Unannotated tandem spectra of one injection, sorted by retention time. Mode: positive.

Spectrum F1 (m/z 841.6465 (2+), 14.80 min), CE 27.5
very strong (>70%)	184.0738
medium (10-30%)	309.2790, 675.5083, 997.1624
weak (<10%)	185.0768, 210.4782, 264.2842, 273.8700, 321.6736, 398.7758

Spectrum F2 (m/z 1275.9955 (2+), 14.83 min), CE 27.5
very strong (>70%)	652.6025, 776.5956
strong (30-70%)	835.6690
medium (10-30%)	653.6061, 777.5984, 836.6717

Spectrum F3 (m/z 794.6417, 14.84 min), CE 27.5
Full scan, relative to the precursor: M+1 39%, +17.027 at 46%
very strong (>70%)	184.0739
medium (10-30%)	264.2689
weak (<10%)	71.0824, 75.0138, 83.9363, 86.0969, 91.9492, 227.9281, 330.2049, 516.1583

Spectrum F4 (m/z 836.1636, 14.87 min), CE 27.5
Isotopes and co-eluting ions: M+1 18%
very strong (>70%)	652.6024
strong (30-70%)	86.0967, 146.9822, 653.6050
medium (10-30%)	91.9533, 776.5972, 777.6008
weak (<10%)	71.0732, 91.9470, 612.6098

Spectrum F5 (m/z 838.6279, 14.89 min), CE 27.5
very strong (>70%)	146.9823, 655.6154
strong (30-70%)	86.0967, 654.6104, 779.6060
medium (10-30%)	87.1002, 91.9527, 184.0740, 653.6067
weak (<10%)	778.6023

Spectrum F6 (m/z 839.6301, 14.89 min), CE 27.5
very strong (>70%)	146.9824, 184.0740
strong (30-70%)	86.0970, 91.9525, 655.6083, 656.6062
medium (10-30%)	634.5884, 654.6116, 689.0406, 780.5936

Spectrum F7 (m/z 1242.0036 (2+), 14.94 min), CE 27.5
very strong (>70%)	652.6026, 776.5955
strong (30-70%)	835.6697
medium (10-30%)	653.6061, 777.5981, 836.6718
weak (<10%)	835.5107

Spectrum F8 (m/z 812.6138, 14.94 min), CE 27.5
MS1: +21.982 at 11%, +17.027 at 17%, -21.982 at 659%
very strong (>70%)	146.9822, 184.0739
strong (30-70%)	86.0967, 629.5491
medium (10-30%)	607.5677
weak (<10%)	71.0857, 85.1013, 91.9508, 469.2708, 753.5456

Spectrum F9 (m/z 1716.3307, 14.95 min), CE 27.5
very strong (>70%)	652.6021, 776.5965
strong (30-70%)	653.6063, 777.5994, 835.6699
medium (10-30%)	836.6744
weak (<10%)	395.3007, 867.4722, 1097.5243, 1377.4583

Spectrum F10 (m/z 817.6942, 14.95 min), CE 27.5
very strong (>70%)	184.0740
medium (10-30%)	185.0775
weak (<10%)	86.0967, 186.0785

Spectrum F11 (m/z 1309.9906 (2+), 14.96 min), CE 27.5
very strong (>70%)	652.6003, 776.5975
strong (30-70%)	835.6708
medium (10-30%)	653.6096, 777.6017, 836.6718
weak (<10%)	256.7885, 317.0536, 481.2620, 2473.9207

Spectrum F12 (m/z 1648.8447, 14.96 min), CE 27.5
very strong (>70%)	652.6025, 776.5954
medium (10-30%)	835.6691
weak (<10%)	146.9823, 612.6080, 630.6184, 653.6053, 777.5978

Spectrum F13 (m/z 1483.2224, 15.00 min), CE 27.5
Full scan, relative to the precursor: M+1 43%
very strong (>70%)	652.6031
strong (30-70%)	653.6019, 776.5875, 777.5893
medium (10-30%)	146.9820, 623.5694, 835.6588, 967.0917

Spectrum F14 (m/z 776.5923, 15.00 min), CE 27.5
very strong (>70%)	184.0738, 652.6030
strong (30-70%)	91.9508, 239.0961
medium (10-30%)	146.9826, 167.0566, 227.0417, 240.0958, 241.0932, 352.0638

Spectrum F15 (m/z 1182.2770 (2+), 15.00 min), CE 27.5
very strong (>70%)	652.6053, 1199.8099
strong (30-70%)	309.2799, 653.6047, 776.5951, 835.6677, 1620.8529
medium (10-30%)	352.0605, 355.3856, 1200.8116

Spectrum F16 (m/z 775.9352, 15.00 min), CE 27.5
very strong (>70%)	184.0739
medium (10-30%)	167.0561, 185.0776, 225.0445, 239.0957, 240.0959, 241.0930
weak (<10%)	227.0421, 301.0604, 352.0612

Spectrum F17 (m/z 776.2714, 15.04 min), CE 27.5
very strong (>70%)	184.0738
medium (10-30%)	91.9496, 185.0770, 225.0440, 239.0963, 241.0937, 652.5987
weak (<10%)	167.0566, 169.0526, 301.0596

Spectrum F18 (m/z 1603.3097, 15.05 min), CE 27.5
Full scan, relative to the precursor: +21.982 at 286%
very strong (>70%)	184.0741
medium (10-30%)	185.0768, 323.1438, 626.5906, 1229.4993
weak (<10%)	223.8963

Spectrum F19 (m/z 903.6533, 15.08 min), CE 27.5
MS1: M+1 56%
very strong (>70%)	652.6028
strong (30-70%)	776.5955
medium (10-30%)	86.0967, 146.9821, 835.6710
weak (<10%)	91.9480, 91.9536, 184.0739, 309.2785, 776.4588

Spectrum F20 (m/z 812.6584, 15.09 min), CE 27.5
very strong (>70%)	146.9822
strong (30-70%)	86.0967, 184.0739
medium (10-30%)	607.5682, 629.5524
weak (<10%)	71.0858, 95.0858, 469.2707, 628.5942, 753.5519

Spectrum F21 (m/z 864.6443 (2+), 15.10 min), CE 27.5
very strong (>70%)	681.5787
strong (30-70%)	146.9817, 184.0736, 659.5981, 805.5758
medium (10-30%)	185.0771, 223.9431, 309.2817, 664.4645, 1071.4780

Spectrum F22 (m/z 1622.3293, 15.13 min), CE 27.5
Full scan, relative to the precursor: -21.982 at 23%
very strong (>70%)	626.5886, 652.5997, 750.5751
strong (30-70%)	146.9818, 627.5900, 653.6075, 751.5854, 776.5966, 777.6013, 835.6785

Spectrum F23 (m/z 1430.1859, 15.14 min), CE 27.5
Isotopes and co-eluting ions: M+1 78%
very strong (>70%)	626.5887, 750.5767
strong (30-70%)	809.6490
medium (10-30%)	146.9823, 176.8150, 450.8308, 550.2410, 776.5770, 1197.8186

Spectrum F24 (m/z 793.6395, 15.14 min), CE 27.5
very strong (>70%)	264.2694
strong (30-70%)	184.0739, 265.2728
medium (10-30%)	185.0776, 252.2696, 282.2802
weak (<10%)	91.9528, 186.0784, 253.2730, 283.2841

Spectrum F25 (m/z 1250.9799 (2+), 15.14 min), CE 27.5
very strong (>70%)	626.5870, 750.5840
strong (30-70%)	627.5900, 652.6029, 751.5782, 809.6555, 810.6555
medium (10-30%)	206.6383, 329.8146, 330.4225

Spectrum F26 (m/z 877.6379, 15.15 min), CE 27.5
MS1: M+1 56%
very strong (>70%)	626.5868
strong (30-70%)	750.5798
medium (10-30%)	86.0967, 146.9823, 184.0739, 809.6561
weak (<10%)	91.9484, 91.9544, 185.0772, 604.6036

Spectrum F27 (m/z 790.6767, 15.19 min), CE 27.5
very strong (>70%)	184.0740
weak (<10%)	86.0966, 185.0773, 186.0784

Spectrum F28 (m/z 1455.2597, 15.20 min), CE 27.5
very strong (>70%)	626.5852
strong (30-70%)	750.5736
medium (10-30%)	104.0684, 184.0737, 214.0358, 225.8858, 280.1324, 634.7812, 833.3117, 945.0513

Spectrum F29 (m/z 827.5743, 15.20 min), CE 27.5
very strong (>70%)	184.0741
medium (10-30%)	91.9533, 185.0777, 827.5739
weak (<10%)	91.9470, 167.9802, 185.9920, 315.9160, 421.1746, 572.9439

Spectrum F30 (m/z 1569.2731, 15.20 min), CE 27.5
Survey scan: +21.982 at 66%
very strong (>70%)	184.0740
medium (10-30%)	185.0773, 389.4032, 450.8013, 507.2218, 564.2655, 626.5927, 1055.2909
weak (<10%)	278.2414, 488.5735

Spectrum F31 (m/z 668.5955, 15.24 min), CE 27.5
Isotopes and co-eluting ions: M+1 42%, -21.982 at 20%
very strong (>70%)	668.5978
weak (<10%)	79.9435, 91.9524, 146.9900, 330.8260, 367.2742, 551.0045

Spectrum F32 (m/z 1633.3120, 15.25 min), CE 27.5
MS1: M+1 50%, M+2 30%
very strong (>70%)	763.5674, 764.5674
strong (30-70%)	166.3851, 173.2375, 189.0748, 443.4288, 617.5886
medium (10-30%)	127.4974, 146.9814, 157.2213

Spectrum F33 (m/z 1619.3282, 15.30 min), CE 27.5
very strong (>70%)	626.5908, 750.5822
strong (30-70%)	751.5867, 1545.0377
medium (10-30%)	146.9816, 503.8468, 544.8216, 627.5914, 685.5414, 687.2951

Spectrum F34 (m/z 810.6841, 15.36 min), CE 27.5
very strong (>70%)	184.0740, 627.5907
strong (30-70%)	264.2693
medium (10-30%)	86.0966, 146.9823, 751.5808
weak (<10%)	91.9489, 252.2695, 282.2798, 626.5854

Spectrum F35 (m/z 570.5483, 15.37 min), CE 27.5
very strong (>70%)	57.0703, 95.0860, 570.5478
strong (30-70%)	67.0547, 71.0859, 81.0702, 91.9491, 91.9546, 109.1018, 123.1174

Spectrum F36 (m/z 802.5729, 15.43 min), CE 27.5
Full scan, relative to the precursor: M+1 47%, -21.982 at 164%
very strong (>70%)	184.0740
strong (30-70%)	802.5718
medium (10-30%)	167.9798, 185.0773
weak (<10%)	86.0969, 91.9511, 124.9377, 185.9912, 186.0783, 759.5228

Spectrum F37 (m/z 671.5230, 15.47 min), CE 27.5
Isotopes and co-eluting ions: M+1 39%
very strong (>70%)	671.5253
medium (10-30%)	91.9530, 567.4382, 585.4506
weak (<10%)	53.9680, 128.9913, 282.7965, 420.0324, 529.3857, 615.4587

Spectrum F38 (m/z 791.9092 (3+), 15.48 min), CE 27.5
very strong (>70%)	184.0740
strong (30-70%)	309.2801
medium (10-30%)	185.0772, 264.2689, 310.2830
weak (<10%)	252.2693, 362.2479, 486.6725, 534.4092, 927.1588

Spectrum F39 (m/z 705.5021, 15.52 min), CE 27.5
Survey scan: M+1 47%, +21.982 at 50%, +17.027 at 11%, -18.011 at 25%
very strong (>70%)	453.2215, 579.3629
strong (30-70%)	71.0858, 91.9497, 91.9546, 327.0804, 627.2157, 705.5027
medium (10-30%)	81.0178, 83.1047

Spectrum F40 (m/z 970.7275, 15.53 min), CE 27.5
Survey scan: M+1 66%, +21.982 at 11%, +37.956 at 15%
very strong (>70%)	91.9525, 361.2734
strong (30-70%)	89.0599, 219.1749, 309.2796
medium (10-30%)	77.0306, 146.9812, 280.8998, 312.1697, 581.3645

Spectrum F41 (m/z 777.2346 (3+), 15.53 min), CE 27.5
very strong (>70%)	309.2796
medium (10-30%)	310.2828, 1685.4648
weak (<10%)	230.9915, 291.2702, 416.3976, 469.7997, 501.6051, 503.0739, 737.3778

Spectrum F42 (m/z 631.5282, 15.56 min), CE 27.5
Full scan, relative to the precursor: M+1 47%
very strong (>70%)	91.9531
strong (30-70%)	506.9604, 507.0342, 631.5311
medium (10-30%)	82.1160, 334.2084, 467.8934

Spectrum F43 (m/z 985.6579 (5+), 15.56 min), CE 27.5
very strong (>70%)	835.6722
strong (30-70%)	647.2104, 776.5995, 3706.9365, 4429.4165
medium (10-30%)	377.3118, 682.2173, 952.6826

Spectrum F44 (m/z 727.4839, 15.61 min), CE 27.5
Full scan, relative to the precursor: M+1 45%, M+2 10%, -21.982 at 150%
very strong (>70%)	727.4861
strong (30-70%)	91.9528
medium (10-30%)	475.2173, 686.4352

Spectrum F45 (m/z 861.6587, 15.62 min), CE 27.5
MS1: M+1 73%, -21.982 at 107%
very strong (>70%)	91.9514
strong (30-70%)	861.6553
medium (10-30%)	169.9243, 205.7976, 776.0875

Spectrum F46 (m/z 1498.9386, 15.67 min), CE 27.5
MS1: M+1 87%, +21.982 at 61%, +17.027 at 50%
very strong (>70%)	204.0873
strong (30-70%)	144.0660, 186.0772, 264.2701
medium (10-30%)	126.0552, 247.7876, 284.2226, 441.1499, 605.7418, 938.1993

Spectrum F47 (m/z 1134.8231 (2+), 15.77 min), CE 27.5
very strong (>70%)	309.2795
medium (10-30%)	310.2823
weak (<10%)	177.1125, 221.3671, 258.2247, 265.4338, 374.5847, 388.8156, 548.6883, 2121.7397

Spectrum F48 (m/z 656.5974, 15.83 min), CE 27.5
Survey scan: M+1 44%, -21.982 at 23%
very strong (>70%)	656.5969
weak (<10%)	62.0934, 72.0531, 72.9549, 91.9533, 170.1874, 171.7965, 302.7245, 340.4030

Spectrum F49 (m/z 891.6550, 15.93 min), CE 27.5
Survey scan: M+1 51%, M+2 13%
very strong (>70%)	640.6025
strong (30-70%)	764.5950
medium (10-30%)	86.0967, 146.9822, 823.6639
weak (<10%)	84.9549, 91.9520, 600.6061, 618.6232, 640.4951

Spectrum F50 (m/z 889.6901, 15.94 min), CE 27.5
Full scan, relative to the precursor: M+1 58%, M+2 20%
very strong (>70%)	889.6916
strong (30-70%)	91.9510, 291.1935, 609.4504
medium (10-30%)	137.1338, 182.8172, 309.2802, 760.5198
weak (<10%)	97.9248

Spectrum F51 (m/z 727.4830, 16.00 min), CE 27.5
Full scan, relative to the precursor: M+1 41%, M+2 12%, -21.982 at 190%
very strong (>70%)	727.4875
strong (30-70%)	91.9530
weak (<10%)	234.0374, 249.2836, 438.0226, 537.0399, 585.5783, 669.3521

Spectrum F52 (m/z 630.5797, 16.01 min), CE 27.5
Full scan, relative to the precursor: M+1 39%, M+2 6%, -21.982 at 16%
very strong (>70%)	630.5824
medium (10-30%)	91.9495
weak (<10%)	366.7411, 506.8425

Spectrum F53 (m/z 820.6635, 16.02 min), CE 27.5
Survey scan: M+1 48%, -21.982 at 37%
very strong (>70%)	820.6614
strong (30-70%)	91.9487, 184.0736
medium (10-30%)	123.8840

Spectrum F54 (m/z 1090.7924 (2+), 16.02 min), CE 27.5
very strong (>70%)	309.2798
medium (10-30%)	310.2823, 764.6020
weak (<10%)	164.6902, 173.4232, 224.5130, 267.9109, 349.3440

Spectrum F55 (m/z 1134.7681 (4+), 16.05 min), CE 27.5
very strong (>70%)	310.2845
strong (30-70%)	410.2563, 435.7605, 507.1925, 701.7455, 707.4221, 1190.4260, 2059.9880, 2539.8567

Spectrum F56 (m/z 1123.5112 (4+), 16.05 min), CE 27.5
very strong (>70%)	309.2798
medium (10-30%)	310.2840, 764.5964, 874.0373, 970.9731, 1013.4522, 1161.0560, 1419.9147, 1628.4075, 4091.0530

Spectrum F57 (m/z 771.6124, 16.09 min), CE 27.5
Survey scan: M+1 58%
very strong (>70%)	91.9511, 771.6105
strong (30-70%)	273.1291
medium (10-30%)	80.9565, 184.0744, 524.0211, 524.3669

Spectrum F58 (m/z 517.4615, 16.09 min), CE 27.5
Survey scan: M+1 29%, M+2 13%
very strong (>70%)	517.4639
medium (10-30%)	57.0705, 91.9485, 91.9533, 205.1591
weak (<10%)	107.0834, 125.1635, 277.0281, 437.4574

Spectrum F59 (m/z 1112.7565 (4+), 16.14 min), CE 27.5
very strong (>70%)	309.2796
strong (30-70%)	823.6691
medium (10-30%)	310.2837, 507.3123, 764.6016
weak (<10%)	962.6314, 1086.2582, 1092.9539, 1195.5975, 2510.0088

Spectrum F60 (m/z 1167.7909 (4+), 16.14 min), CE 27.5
very strong (>70%)	823.6771
strong (30-70%)	626.3605, 638.2781, 699.7734, 816.9814, 927.8131, 998.1521

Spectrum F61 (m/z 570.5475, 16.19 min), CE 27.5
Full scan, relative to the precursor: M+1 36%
very strong (>70%)	71.0859, 91.9536, 95.0860, 570.5493
strong (30-70%)	57.0703, 69.0705, 81.0701, 83.0857, 85.1017, 225.2232

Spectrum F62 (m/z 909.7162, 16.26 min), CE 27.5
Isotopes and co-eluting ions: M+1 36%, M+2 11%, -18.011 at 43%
very strong (>70%)	909.7218
strong (30-70%)	335.2197
medium (10-30%)	91.9517, 277.2165, 309.2782, 346.1215, 653.4742, 707.6443
weak (<10%)	369.0717, 459.9691

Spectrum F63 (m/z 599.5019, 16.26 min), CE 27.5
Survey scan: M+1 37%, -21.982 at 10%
very strong (>70%)	599.5035
medium (10-30%)	91.9496, 91.9543, 244.2503, 256.1892, 333.3749, 359.7537, 388.0961, 520.1121, 584.1879

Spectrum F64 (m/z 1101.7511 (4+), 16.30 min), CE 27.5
very strong (>70%)	309.2796
medium (10-30%)	307.2662, 310.2846, 380.7010, 779.8286, 3394.5508, 3483.5007, 3768.9202
weak (<10%)	326.6136

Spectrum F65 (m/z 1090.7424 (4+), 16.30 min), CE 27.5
very strong (>70%)	309.2794
medium (10-30%)	310.2837, 507.3430
weak (<10%)	308.2678, 370.3428, 458.6628, 965.4403, 1769.5201

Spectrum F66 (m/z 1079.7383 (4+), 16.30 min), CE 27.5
very strong (>70%)	309.2791
strong (30-70%)	310.2835
medium (10-30%)	307.2633, 573.8843, 745.7886, 1584.2428, 1723.6772, 1838.2657

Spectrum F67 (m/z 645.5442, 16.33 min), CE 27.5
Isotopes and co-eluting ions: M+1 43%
very strong (>70%)	645.5439
weak (<10%)	57.0339, 57.0703, 71.0860, 85.1016, 91.9524, 259.3189, 265.7859, 339.2906, 388.1600

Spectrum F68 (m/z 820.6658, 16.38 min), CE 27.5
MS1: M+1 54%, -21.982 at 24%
very strong (>70%)	820.6668
weak (<10%)	91.9490, 91.9550, 184.0750, 255.9725, 269.8283, 507.3042, 507.4704, 541.4172, 713.2806

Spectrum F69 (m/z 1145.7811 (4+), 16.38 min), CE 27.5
very strong (>70%)	491.4974, 808.8521, 1454.6515, 2186.3164, 3498.2012
strong (30-70%)	386.9508, 413.7318

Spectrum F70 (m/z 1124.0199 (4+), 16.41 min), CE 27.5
very strong (>70%)	309.2795
medium (10-30%)	310.2821, 852.5991, 1153.9285, 1590.0552, 1958.6345, 3767.7566
weak (<10%)	595.4525

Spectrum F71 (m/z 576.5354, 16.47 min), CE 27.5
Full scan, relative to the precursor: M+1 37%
very strong (>70%)	91.9485, 91.9545
strong (30-70%)	56.0673, 92.0146, 295.0109

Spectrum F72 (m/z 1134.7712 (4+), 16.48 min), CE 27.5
very strong (>70%)	310.2828, 2203.6250
strong (30-70%)	444.5795, 461.8377, 562.6786, 650.0859, 773.6061, 1517.7289

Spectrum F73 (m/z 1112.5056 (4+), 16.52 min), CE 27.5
very strong (>70%)	309.2798
medium (10-30%)	310.2844, 507.3325, 1943.3274
weak (<10%)	371.4968, 781.7537

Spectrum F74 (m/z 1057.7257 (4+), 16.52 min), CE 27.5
very strong (>70%)	309.2800
medium (10-30%)	310.2827, 387.6146, 473.4440, 631.7516, 779.7275, 904.1287, 1509.5217
weak (<10%)	363.5507, 422.1698

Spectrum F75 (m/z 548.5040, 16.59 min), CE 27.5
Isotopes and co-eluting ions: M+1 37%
very strong (>70%)	91.9488, 91.9542
strong (30-70%)	97.1173, 111.8622, 144.0073, 171.8721, 185.8855, 315.2456, 373.2975

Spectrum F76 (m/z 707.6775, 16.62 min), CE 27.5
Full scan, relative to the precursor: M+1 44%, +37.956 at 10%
very strong (>70%)	91.9500
strong (30-70%)	60.0561
medium (10-30%)	50.9164, 59.0607, 131.1398, 281.7980, 358.4364, 552.7103

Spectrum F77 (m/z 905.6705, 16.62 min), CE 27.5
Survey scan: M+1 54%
very strong (>70%)	654.6176
strong (30-70%)	184.0736, 778.6105
medium (10-30%)	86.0967, 91.9483, 91.9542, 146.9823, 331.0739, 837.6826
weak (<10%)	242.9090

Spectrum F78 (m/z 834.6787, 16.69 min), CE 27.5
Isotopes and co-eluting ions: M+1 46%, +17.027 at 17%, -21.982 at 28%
very strong (>70%)	834.6833
strong (30-70%)	184.0742
medium (10-30%)	91.9493, 91.9552, 164.0093
weak (<10%)	85.0540, 116.0962, 240.7991, 334.8126

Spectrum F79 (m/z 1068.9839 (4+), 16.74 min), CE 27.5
very strong (>70%)	309.2791
medium (10-30%)	310.2836, 1093.3528
weak (<10%)	310.6997, 327.2021, 495.7328, 507.1748, 762.7881, 1468.0825, 2914.6372

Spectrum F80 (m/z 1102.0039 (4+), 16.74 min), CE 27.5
very strong (>70%)	309.2797
medium (10-30%)	310.2811, 778.6160, 837.6963, 1325.5408, 1921.8074, 4185.7202
weak (<10%)	307.2639, 654.6208

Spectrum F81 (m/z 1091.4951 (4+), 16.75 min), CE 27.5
very strong (>70%)	309.2795
medium (10-30%)	310.2831, 778.6108, 3801.1724, 4354.1250
weak (<10%)	400.3788, 507.2069, 824.9698, 861.7497, 1912.0282

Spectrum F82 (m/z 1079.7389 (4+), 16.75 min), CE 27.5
very strong (>70%)	309.2798
medium (10-30%)	310.2836, 778.6099, 838.6862, 1530.9917, 3532.7085
weak (<10%)	376.4630, 493.9507, 511.3409, 846.2342

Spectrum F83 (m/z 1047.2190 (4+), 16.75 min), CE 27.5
very strong (>70%)	309.2800
medium (10-30%)	310.2836, 533.9075, 785.5544, 1234.3491, 1599.7668
weak (<10%)	503.9449

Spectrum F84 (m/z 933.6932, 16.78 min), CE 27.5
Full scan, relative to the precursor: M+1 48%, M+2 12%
very strong (>70%)	91.9485, 91.9545
strong (30-70%)	71.0968, 87.0107, 205.8262, 272.0424, 309.2812, 326.1555, 352.3227, 818.4783

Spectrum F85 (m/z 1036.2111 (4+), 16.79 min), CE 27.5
very strong (>70%)	309.2798
medium (10-30%)	310.2834, 507.2068, 778.0690, 1011.0975, 1194.1659, 1373.7664, 2681.7925, 2843.4004, 3795.5908

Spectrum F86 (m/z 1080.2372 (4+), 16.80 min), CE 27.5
very strong (>70%)	309.2795
medium (10-30%)	310.2852, 837.6821, 3102.0483
weak (<10%)	309.3109, 507.2719

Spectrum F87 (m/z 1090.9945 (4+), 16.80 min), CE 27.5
very strong (>70%)	309.2792
medium (10-30%)	310.2833, 837.6825, 1600.9071
weak (<10%)	316.6414, 335.0213, 512.4344, 671.7966, 778.6060

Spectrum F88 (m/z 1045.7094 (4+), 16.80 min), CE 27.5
very strong (>70%)	309.2804, 837.6835
strong (30-70%)	778.6119
medium (10-30%)	310.2846, 454.2894, 555.0239, 614.2485, 654.6319, 1437.8160

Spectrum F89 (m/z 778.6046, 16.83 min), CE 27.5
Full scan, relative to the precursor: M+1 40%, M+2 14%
very strong (>70%)	91.9501, 654.6129
strong (30-70%)	146.9818
medium (10-30%)	96.7155, 101.5994, 125.7142, 126.6124, 210.6982, 216.3303, 285.4554

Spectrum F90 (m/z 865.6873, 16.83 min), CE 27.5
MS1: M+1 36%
very strong (>70%)	91.9519, 865.6863
medium (10-30%)	87.0847, 205.9496, 257.9571, 335.2072, 339.1333, 798.1337

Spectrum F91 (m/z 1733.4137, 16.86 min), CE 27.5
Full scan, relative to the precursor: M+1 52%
very strong (>70%)	654.6192, 778.6142
strong (30-70%)	655.6250, 779.6138, 838.6921
medium (10-30%)	285.7630, 767.9470, 835.6930, 837.6808, 869.8571

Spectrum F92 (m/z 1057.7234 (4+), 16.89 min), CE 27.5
very strong (>70%)	309.2788
medium (10-30%)	310.2839, 374.1062, 745.3500, 823.3231, 839.6932, 1302.8622, 1942.0637
weak (<10%)	337.5481

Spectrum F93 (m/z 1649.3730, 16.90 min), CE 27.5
very strong (>70%)	654.6155
strong (30-70%)	655.6231, 778.6137, 779.6194
medium (10-30%)	258.4298, 310.9415, 374.9546, 835.6832, 837.6915, 858.5303

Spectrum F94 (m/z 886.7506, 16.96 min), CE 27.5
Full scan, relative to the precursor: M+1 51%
very strong (>70%)	91.9508
medium (10-30%)	82.0969, 86.5129, 88.1346, 95.3794, 100.5366, 132.2552, 587.5301

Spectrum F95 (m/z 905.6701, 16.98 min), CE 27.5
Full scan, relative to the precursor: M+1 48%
very strong (>70%)	654.6183
strong (30-70%)	778.6104
medium (10-30%)	86.0967, 91.9499, 146.9826, 837.6908
weak (<10%)	184.0739, 205.7551, 759.5547, 878.8768

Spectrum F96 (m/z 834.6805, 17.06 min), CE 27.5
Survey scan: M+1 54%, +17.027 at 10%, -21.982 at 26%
very strong (>70%)	834.6828
weak (<10%)	72.9393, 91.9531, 104.1075, 176.8813, 184.0743, 561.8681, 786.7915

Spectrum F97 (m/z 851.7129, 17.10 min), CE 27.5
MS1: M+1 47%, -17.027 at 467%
very strong (>70%)	91.9537, 668.6266
strong (30-70%)	81.0702, 91.9476, 95.0860, 125.0679, 177.8496, 259.2077, 851.7120
medium (10-30%)	60.9086

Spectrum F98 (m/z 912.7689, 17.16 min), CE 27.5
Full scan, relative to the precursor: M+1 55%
very strong (>70%)	91.9492, 91.9551
strong (30-70%)	81.0704, 94.9588, 95.0860, 184.8306, 816.3236, 909.9549

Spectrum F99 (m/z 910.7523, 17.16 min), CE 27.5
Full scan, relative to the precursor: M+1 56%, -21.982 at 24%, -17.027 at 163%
very strong (>70%)	91.9481, 91.9543, 309.2788
strong (30-70%)	81.0701, 103.0756, 178.2097, 277.2167, 281.9600, 331.0333, 858.7955

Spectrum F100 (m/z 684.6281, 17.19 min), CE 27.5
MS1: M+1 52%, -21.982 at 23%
very strong (>70%)	684.6299
medium (10-30%)	91.9528
weak (<10%)	76.0652, 76.0695, 209.1886, 242.8663, 571.4247

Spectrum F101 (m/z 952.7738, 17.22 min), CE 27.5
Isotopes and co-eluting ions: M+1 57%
very strong (>70%)	91.9484, 91.9544, 309.2793
strong (30-70%)	89.0599, 175.0129, 217.9081, 521.7769, 611.8331, 892.5200

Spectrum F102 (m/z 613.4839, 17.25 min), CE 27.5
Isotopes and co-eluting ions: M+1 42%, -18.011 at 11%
very strong (>70%)	91.9510
strong (30-70%)	118.9334, 180.1215, 245.9973, 475.6904, 488.8897

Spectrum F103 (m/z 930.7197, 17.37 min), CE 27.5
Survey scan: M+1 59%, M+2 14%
very strong (>70%)	91.9526
strong (30-70%)	67.0544, 81.0701, 95.0858, 109.1015, 158.9646, 184.0738, 226.9520, 316.9512, 520.3802

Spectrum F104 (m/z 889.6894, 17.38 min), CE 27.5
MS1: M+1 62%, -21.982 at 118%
very strong (>70%)	889.6938
strong (30-70%)	91.9500
medium (10-30%)	112.1543, 117.0460, 317.2104, 421.1018, 563.7681, 596.7399, 611.4655, 633.4531

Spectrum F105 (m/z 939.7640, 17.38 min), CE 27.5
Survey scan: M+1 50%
very strong (>70%)	939.7663
strong (30-70%)	91.9490
medium (10-30%)	91.9552, 218.0691, 339.2513, 386.9393, 453.0589, 524.1396, 657.5067
weak (<10%)	77.0679

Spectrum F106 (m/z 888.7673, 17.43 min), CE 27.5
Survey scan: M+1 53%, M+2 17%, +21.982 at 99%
very strong (>70%)	91.9497
strong (30-70%)	97.1018, 131.1013, 309.2806, 573.4839, 599.5056
medium (10-30%)	81.0706, 125.0100

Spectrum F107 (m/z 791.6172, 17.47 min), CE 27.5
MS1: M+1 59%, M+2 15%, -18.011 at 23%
very strong (>70%)	91.9513, 791.6160
strong (30-70%)	184.0734
medium (10-30%)	122.9012, 184.7924, 462.4143, 475.2107

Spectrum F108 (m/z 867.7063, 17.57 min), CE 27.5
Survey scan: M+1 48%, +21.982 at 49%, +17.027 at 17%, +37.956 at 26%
very strong (>70%)	91.9504, 867.7067
strong (30-70%)	184.0746
medium (10-30%)	85.0467, 88.0321, 207.9700, 538.5885, 591.2224

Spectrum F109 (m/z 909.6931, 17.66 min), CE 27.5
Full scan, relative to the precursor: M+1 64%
very strong (>70%)	184.0745
strong (30-70%)	91.9485, 91.9546
medium (10-30%)	126.0557, 268.8914

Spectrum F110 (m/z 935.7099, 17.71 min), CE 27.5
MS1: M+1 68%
very strong (>70%)	91.9534
medium (10-30%)	95.1104, 155.8308, 441.1795, 532.1375

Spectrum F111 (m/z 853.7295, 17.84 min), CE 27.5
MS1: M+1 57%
very strong (>70%)	91.9531, 95.0859, 853.7214
strong (30-70%)	67.0547, 71.0859, 81.0700, 109.1020, 149.1339, 184.0741, 597.4888

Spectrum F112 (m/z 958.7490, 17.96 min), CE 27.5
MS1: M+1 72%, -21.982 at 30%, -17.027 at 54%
very strong (>70%)	647.5059
strong (30-70%)	81.0700, 91.0547, 91.9492, 91.9546, 93.0705, 95.0859, 172.9797, 309.2827, 933.5645

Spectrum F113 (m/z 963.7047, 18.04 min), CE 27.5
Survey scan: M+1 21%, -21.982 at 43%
very strong (>70%)	317.2098
strong (30-70%)	91.9523, 963.7015
medium (10-30%)	138.0679, 244.7812, 281.7901, 635.4642, 669.4871, 686.7007

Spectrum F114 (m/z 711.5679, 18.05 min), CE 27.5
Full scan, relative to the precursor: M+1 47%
very strong (>70%)	711.5684
strong (30-70%)	91.9487, 91.9547, 325.2142, 327.2296, 343.2254
medium (10-30%)	216.9355, 410.8084, 413.2535, 510.8713

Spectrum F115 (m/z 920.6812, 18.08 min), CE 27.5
very strong (>70%)	91.9495
strong (30-70%)	81.0209, 95.0860, 226.9516, 520.1343, 524.5455
medium (10-30%)	137.8186, 300.2371, 325.2095, 359.3396

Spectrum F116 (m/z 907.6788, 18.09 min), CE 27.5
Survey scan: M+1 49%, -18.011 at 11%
very strong (>70%)	91.9510
strong (30-70%)	92.0630, 184.0729, 221.1816, 580.6693, 617.5170, 668.0554, 899.3560
medium (10-30%)	113.8939, 172.0239

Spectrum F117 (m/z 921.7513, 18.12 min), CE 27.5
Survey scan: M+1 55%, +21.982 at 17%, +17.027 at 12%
very strong (>70%)	91.9505
strong (30-70%)	184.0734, 640.5005, 642.5115
medium (10-30%)	73.9914, 106.1114, 308.7707, 418.4463, 570.4692, 700.7185

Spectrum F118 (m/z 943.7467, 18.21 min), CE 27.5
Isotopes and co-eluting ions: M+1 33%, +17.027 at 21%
very strong (>70%)	91.9485, 91.9545, 95.0858
strong (30-70%)	93.0701, 119.0863, 238.2692, 383.6968, 442.3611, 536.2014, 695.7286

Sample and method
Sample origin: Mus musculus
Instrument: Thermo Q Exactive Orbitrap
Sample: medium: control diet; material: blood plasma; treatment: vehicle; sample source: Plasma; chromatography: Reversed phase; Thermo Acclaim C30 (150 x 2.1mm,3um); diet: ctrl
Project: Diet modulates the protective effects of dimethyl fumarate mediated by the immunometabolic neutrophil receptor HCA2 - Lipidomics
